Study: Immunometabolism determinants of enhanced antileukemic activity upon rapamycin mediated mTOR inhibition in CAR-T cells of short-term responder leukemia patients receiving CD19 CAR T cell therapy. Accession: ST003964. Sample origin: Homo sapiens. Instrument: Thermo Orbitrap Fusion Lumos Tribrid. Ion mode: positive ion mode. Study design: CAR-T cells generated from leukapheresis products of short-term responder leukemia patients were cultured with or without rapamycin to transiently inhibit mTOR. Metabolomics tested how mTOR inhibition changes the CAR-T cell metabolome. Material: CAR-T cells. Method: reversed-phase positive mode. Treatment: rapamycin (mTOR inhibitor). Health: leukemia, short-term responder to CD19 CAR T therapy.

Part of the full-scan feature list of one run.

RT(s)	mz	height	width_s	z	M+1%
461	283.030	3.0e5	164	-	-
462	102.970	7.8e5	10	-	-
462	126.950	4.2e5	19	-	-
464	128.019	3.8e5	4	-	-
466	153.127	1.2e6	12	-	-
466	129.127	2.8e5	53	-	-
468	137.132	6.2e5	9	-	-
468	113.964	1.2e6	4	-	-
469	102.970	5.8e5	5	-	-
470	143.959	2.9e5	29	-	-
471	137.987	4.7e5	24	-	-
472	138.986	4.2e5	64	-	-
473	128.019	4.7e5	9	-	-
475	113.964	1.4e6	7	1	3
475	137.132	6.0e5	9	-	-
478	128.951	6.8e5	154	-	-
479	118.086	1.6e6	49	-	-
479	137.987	5.8e5	10	-	-
479	130.008	3.0e5	31	-	-
479	126.951	2.7e5	12	-	-
480	128.951	7.8e5	4	-	-
480	110.009	3.5e5	99	-	-
482	153.127	1.0e6	12	-	-
483	125.986	8.8e5	68	-	-
485	139.963	3.2e5	100	-	-
485	485.812	3.1e5	7	-	-
485	139.988	2.8e5	13	-	-
486	137.132	5.4e5	18	-	-
486	128.019	5.3e5	14	-	-
486	110.009	3.6e5	12	-	-
486	132.004	3.4e5	19	-	-
487	123.080	5.2e5	26	-	-
489	128.951	9.0e5	8	-	-
490	140.982	5.1e5	25	-	-
490	217.960	4.9e5	76	-	-
491	152.047	6.3e5	227	-	-
492	141.979	5.6e5	85	-	-
492	132.004	4.1e5	11	-	-
492	130.008	3.5e5	8	-	-
492	135.945	4.8e5	6	-	-
493	150.014	3.1e5	76	-	-
494	182.985	1.4e6	64	-	-
495	128.019	3.6e5	4	-	-
496	122.096	2.7e5	17	-	-
497	123.080	1.3e6	10	1	11
497	122.019	3.1e5	71	-	-
499	128.951	9.8e5	9	-	-
499	140.982	5.3e5	21	-	-
500	194.118	9.1e5	44	-	-
502	128.951	1.0e6	2	-	-
502	118.086	1.5e6	28	-	-
502	123.080	1.0e6	15	-	-
502	137.987	7.7e5	61	-	-
502	138.986	6.8e5	72	-	-
502	132.004	4.1e5	5	-	-
502	151.035	3.7e5	64	-	-
503	236.939	8.7e5	80	-	-
504	130.008	3.5e5	18	-	-
505	122.096	3.8e5	7	-	-
505	120.024	2.8e5	41	-	-
506	132.004	4.2e5	6	-	-
508	122.096	4.8e5	4	-	-
511	137.132	3.6e5	29	-	-
513	132.004	4.2e5	7	-	-
513	130.008	3.7e5	11	-	-
514	178.123	1.4e6	22	1	12
514	990.348	3.2e5	6	2	89
514	140.982	5.1e5	10	-	-
517	167.977	1.3e6	75	-	-
518	122.096	8.5e5	11	-	-
522	130.966	5.5e5	12	-	-
522	116.966	3.8e5	7	-	-
525	118.086	1.5e6	17	-	-
526	125.986	7.7e5	6	-	-
526	132.004	3.7e5	4	-	-
527	123.100	3.2e5	4	-	-
529	130.966	5.9e5	6	-	-
529	140.982	4.0e5	6	-	-
531	130.966	5.4e5	5	-	-
532	125.986	7.9e5	3	-	-
532	329.142	6.4e5	5	1	17
534	220.118	6.4e5	4	1	7
534	223.116	3.4e5	5	1	16
535	354.579	2.7e5	7	2	25
536	144.982	1.2e6	28	-	-
536	140.982	3.8e5	7	-	-
537	125.986	7.7e5	6	-	-
538	247.167	9.5e5	10	1	13
538	138.091	9.1e5	18	-	-
538	132.004	3.3e5	6	-	-
538	124.087	2.7e5	15	-	-
540	125.986	7.5e5	4	-	-
541	158.003	8.5e5	68	-	-
542	118.086	1.4e6	6	-	-
542	128.951	8.0e5	18	-	-
542	145.035	7.6e5	47	-	-
542	123.080	4.2e5	7	-	-
542	130.008	3.9e5	23	-	-
542	167.013	3.5e5	45	-	-
544	106.076	2.9e5	2	-	-
546	373.173	8.4e5	4	1	11
546	140.068	2.8e5	2	-	-
546	252.002	1.6e6	8	-	-
546	274.050	3.2e5	7	-	-
546	233.023	2.7e5	8	-	-
547	304.087	6.2e5	4	-	-
547	479.210	4.0e5	4	-	-
547	223.049	3.2e5	7	-	-
548	501.158	1.9e6	4	1	9
548	329.121	1.7e6	5	-	-
548	510.152	1.5e6	4	1	7
548	357.071	8.5e5	5	-	-
548	361.083	7.9e5	5	-	-
548	365.094	5.5e5	6	-	-
548	140.068	5.1e5	5	-	-
548	125.538	4.5e5	7	-	-
548	238.076	4.0e5	8	-	-
548	394.051	3.7e5	7	-	-
548	348.124	3.4e5	5	-	-
548	302.196	3.4e5	4	-	-
548	252.027	3.4e5	6	-	-
548	500.157	3.3e5	4	-	-
548	357.087	3.3e5	4	-	-
548	409.138	3.1e5	6	-	-
548	494.185	2.9e5	4	-	-
548	532.134	2.8e5	6	1	50
548	363.078	2.7e5	5	-	-
548	326.129	2.7e5	5	-	-
548	172.059	1.7e6	6	-	-
548	248.098	9.8e5	5	-	-
548	293.029	8.1e5	8	-	-
548	188.030	7.6e5	7	-	-
548	232.059	6.4e5	9	-	-
548	137.046	6.3e5	7	-	-
548	356.080	5.3e5	5	-	-
548	181.064	4.6e5	5	-	-
548	342.107	4.0e5	6	-	-
548	259.094	3.8e5	5	-	-
548	261.018	3.7e5	8	-	-
548	289.035	3.3e5	6	-	-
548	313.082	3.0e5	5	-	-
548	216.081	2.8e5	9	-	-
549	256.039	1.1e6	8	-	-
549	265.034	5.6e5	7	-	-
549	123.080	4.2e5	11	-	-
549	224.007	3.3e5	7	-	-
553	217.105	1.5e6	10	1	7
553	240.181	8.7e5	10	-	-
556	123.100	3.9e5	19	-	-
556	130.966	4.5e5	6	-	-
556	100.076	2.8e5	25	-	-
557	118.086	1.4e6	30	-	-
557	125.986	7.8e5	28	-	-
557	243.183	4.5e5	5	2	31
559	144.982	2.0e6	23	-	-
559	146.980	8.6e5	23	-	-
559	222.149	2.8e5	8	-	-
560	113.964	2.0e6	7	-	-
560	298.097	1.4e6	4	1	11
560	140.982	2.7e5	20	-	-
564	196.133	1.0e6	4	1	11
564	236.939	5.3e5	107	-	-
564	130.966	4.4e5	7	-	-
564	123.040	3.5e5	20	-	-
568	111.020	3.1e5	24	-	-
569	123.040	3.6e5	12	-	-
570	162.998	9.1e5	111	-	-
570	128.951	7.9e5	7	-	-
570	132.004	3.0e5	22	-	-
570	145.035	7.7e5	104	-	-
570	123.080	4.5e5	15	-	-
570	264.596	3.8e5	5	2	30
570	130.008	3.1e5	72	-	-
571	181.084	7.6e5	5	1	11
572	128.951	8.0e5	10	-	-
572	261.131	6.4e5	6	1	13
573	284.207	7.3e5	7	1	12
573	123.080	4.6e5	6	-	-
573	256.176	4.3e5	6	-	-
574	154.990	7.4e5	65	1	6
575	113.964	1.7e6	4	-	-
575	182.109	9.5e5	4	1	9
575	136.103	4.3e5	4	-	-
575	130.159	3.0e5	7	-	-
575	261.145	2.8e5	4	-	-
576	190.993	1.6e6	107	-	-
576	114.091	3.0e5	5	-	-
577	343.034	6.8e5	5	1	10
577	388.092	5.3e5	4	1	13
578	360.061	5.8e5	4	1	11
578	365.016	3.6e5	4	-	-
578	828.088	3.2e5	4	-	-
578	710.077	3.2e5	4	-	-
579	123.100	3.5e5	21	-	-
579	709.934	3.3e5	4	-	-
580	130.159	6.5e5	4	-	-
581	130.966	4.4e5	10	-	-
581	230.178	3.1e5	4	-	-
583	125.986	6.9e5	6	-	-
583	123.080	4.8e5	9	-	-
584	114.091	7.7e5	6	-	-
585	246.170	5.1e5	7	1	14
586	123.040	3.8e5	8	-	-
586	143.040	3.7e5	108	-	-
587	300.202	1.6e6	5	1	12
587	283.175	1.5e6	5	1	13
587	328.233	4.9e5	5	1	15
588	128.951	7.4e5	21	-	-
588	305.157	4.7e5	5	1	13
588	132.004	2.9e5	67	-	-
588	125.986	7.3e5	6	-	-
588	316.212	6.6e5	4	1	16
588	123.080	5.0e5	4	-	-
588	139.075	3.2e5	51	1	12
589	314.181	3.2e5	5	-	-
590	130.966	4.0e5	4	-	-
590	171.993	3.9e5	164	-	-
592	130.159	1.1e6	5	-	-
593	146.980	1.2e6	31	-	-
595	118.086	1.3e6	25	-	-
596	130.966	4.0e5	110	-	-
597	138.091	1.5e6	22	-	-
597	111.020	4.0e5	25	-	-
597	139.075	3.5e5	18	-	-
597	114.091	2.9e5	16	-	-
598	327.201	1.1e6	5	1	15
598	457.265	3.1e5	5	1	23
598	102.034	2.8e5	50	-	-
599	349.183	2.8e5	5	-	-
600	123.080	5.9e5	4	-	-
600	123.040	3.8e5	5	-	-
600	232.155	3.4e5	21	1	15
600	113.096	3.0e5	3	-	-
600	115.964	2.7e5	4	-	-
601	180.066	1.4e6	4	1	10
601	125.060	5.9e5	6	1	9
601	358.207	4.4e5	5	-	-
602	123.080	5.6e5	3	-	-
603	111.020	4.5e5	7	-	-
604	118.086	1.1e6	9	-	-
604	115.075	9.5e5	8	1	8
604	248.222	4.4e5	4	1	15
605	263.122	3.2e5	4	-	-
607	448.275	3.4e5	5	1	19
608	371.227	7.3e5	5	1	17
609	113.964	1.7e6	7	-	-
610	402.233	4.3e5	6	1	19
612	128.951	7.3e5	16	-	-
612	111.020	4.8e5	12	-	-
612	149.023	2.8e5	25	-	-
614	123.080	6.6e5	4	-	-
615	415.254	6.3e5	4	1	15
616	118.086	1.2e6	5	-	-
616	151.035	2.8e5	179	-	-
618	215.125	8.8e5	8	1	10
618	193.143	2.8e5	8	-	-
618	111.020	5.6e5	7	-	-
618	446.259	3.9e5	6	1	20
618	230.196	3.7e5	4	-	-
618	259.116	2.7e5	4	-	-
619	113.964	1.6e6	10	1	4
619	125.986	7.2e5	12	-	-
620	123.080	8.1e5	6	-	-
621	118.086	1.2e6	5	-	-
621	113.964	1.6e6	6	-	-
622	167.013	5.5e5	204	-	-
622	459.280	4.5e5	5	1	25
622	118.086	1.1e6	2	-	-
624	139.982	1.3e6	35	-	-
624	128.951	7.5e5	17	-	-
625	125.986	6.8e5	4	-	-
625	490.286	4.3e5	5	1	27
626	118.086	1.3e6	4	-	-
626	123.080	8.6e5	6	-	-
626	167.090	3.3e5	6	-	-
626	580.354	2.7e5	6	-	-
627	125.986	6.8e5	120	-	-
628	198.128	3.9e5	4	-	-
628	503.306	3.6e5	5	1	28
629	118.086	1.1e6	2	-	-
631	534.312	4.5e5	5	1	22
634	118.086	1.2e6	15	-	-
634	306.191	8.0e5	34	1	20
634	283.115	4.3e5	42	-	-
636	111.020	6.3e5	11	-	-
636	578.338	3.1e5	5	1	27
638	199.988	5.5e5	196	-	-
639	608.385	1.7e6	5	1	33
643	652.411	1.3e6	5	1	33
643	271.131	4.0e5	5	-	-
643	335.224	2.9e5	6	-	-
644	195.101	2.8e5	41	-	-
644	336.238	2.8e5	17	-	-
645	123.080	1.3e6	5	-	-
645	450.270	4.5e5	5	1	29
646	111.080	6.9e5	7	-	-
647	118.086	1.1e6	148	-	-
647	696.437	5.5e5	4	1	27
647	357.236	7.8e5	5	2	29
647	348.722	4.0e5	5	2	46
648	237.148	1.2e6	6	1	17
649	111.080	8.8e5	4	-	-
650	740.463	3.0e5	5	1	33
651	379.249	8.9e5	5	2	37
651	370.735	4.0e5	5	-	-
651	216.159	2.7e5	12	-	-
654	123.080	1.4e6	12	-	-
654	169.977	9.4e5	210	-	-
654	401.262	8.5e5	5	2	44
654	128.951	6.6e5	7	-	-
654	218.139	5.1e5	7	-	-
654	392.749	3.8e5	5	2	38
656	245.138	1.0e6	5	1	11
656	111.020	7.8e5	21	-	-
656	285.131	7.3e5	11	1	17
657	315.144	3.5e5	7	-	-
658	273.167	1.3e6	7	1	9
658	251.185	1.1e6	7	1	13
658	423.275	6.8e5	5	2	32
659	271.115	7.7e5	38	-	-
659	128.951	7.2e5	83	-	-
659	217.106	2.8e5	7	-	-
659	294.191	6.7e5	35	-	-
660	218.212	6.8e5	4	-	-
660	274.201	4.7e5	19	-	-
660	445.288	5.5e5	4	2	49
660	272.149	3.5e5	14	-	-
662	352.233	1.3e6	33	-	-
662	201.112	4.9e5	6	-	-
662	324.202	3.5e5	23	-	-
663	123.080	1.4e6	6	-	-
663	223.094	3.1e5	8	-	-
664	299.110	1.6e6	4	1	13
664	109.101	1.6e6	5	1	11
664	294.155	8.8e5	5	-	-
664	322.186	7.1e5	4	-	-
664	277.128	4.6e5	4	-	-
664	259.118	2.8e5	4	-	-
664	135.080	6.0e5	10	-	-
664	467.301	3.9e5	5	2	66
664	139.018	3.0e5	173	-	-
664	127.112	2.8e5	10	-	-
665	321.131	1.3e6	8	1	20
665	299.149	9.6e5	9	1	18
665	165.076	3.9e5	7	-	-
667	186.222	1.3e6	5	1	13
667	368.228	2.9e5	23	-	-
667	144.175	2.9e5	4	-	-
668	274.165	8.8e5	22	1	16
668	392.228	5.2e5	8	-	-
669	123.040	4.3e5	176	-	-
669	279.120	4.8e5	15	-	-
671	123.080	1.5e6	6	-	-
671	302.196	7.8e5	15	1	18
671	434.275	7.3e5	6	1	21
671	219.138	4.1e5	6	-	-
674	330.191	3.4e5	6	-	-
674	426.270	3.0e5	23	-	-
677	163.133	1.2e6	4	1	9
678	290.196	7.5e5	23	1	17
678	185.115	6.8e5	4	-	-
678	229.144	4.5e5	11	-	-
678	262.165	4.9e5	22	-	-
678	228.160	3.2e5	6	-	-
679	102.034	5.5e5	147	-	-
679	246.170	3.5e5	14	-	-
679	244.154	3.3e5	27	-	-
680	434.275	4.8e5	7	-	-
680	257.138	3.9e5	22	-	-
681	345.189	3.4e5	19	-	-
683	246.134	5.2e5	7	-	-
683	229.107	3.2e5	7	-	-
684	216.159	5.4e5	4	-	-
684	238.142	2.9e5	4	-	-
685	198.149	8.8e5	5	-	-
685	303.884	2.7e5	14	-	-
685	387.199	8.7e5	17	1	20
685	410.275	3.3e5	20	-	-
686	242.175	1.4e6	6	1	13
686	282.168	3.8e5	6	-	-
687	142.123	2.8e5	6	-	-
688	309.227	9.6e5	6	1	14
688	355.063	8.8e5	5	1	24
688	331.209	7.0e5	6	-	-
688	260.186	3.5e5	5	-	-
692	152.016	1.4e6	4	-	-
692	244.191	4.5e5	22	-	-
692	285.206	3.3e5	12	-	-
692	329.194	2.9e5	8	-	-
692	202.180	2.9e5	3	-	-
692	183.078	2.8e5	4	-	-
692	272.176	3.0e5	59	-	-
693	215.128	6.5e5	5	-	-
693	309.149	5.4e5	55	-	-
693	237.110	4.4e5	10	-	-
693	233.079	4.3e5	4	-	-
693	149.060	2.9e5	6	-	-
695	144.138	1.4e6	6	-	-
695	318.228	5.6e5	17	-	-
696	327.160	5.0e5	59	-	-
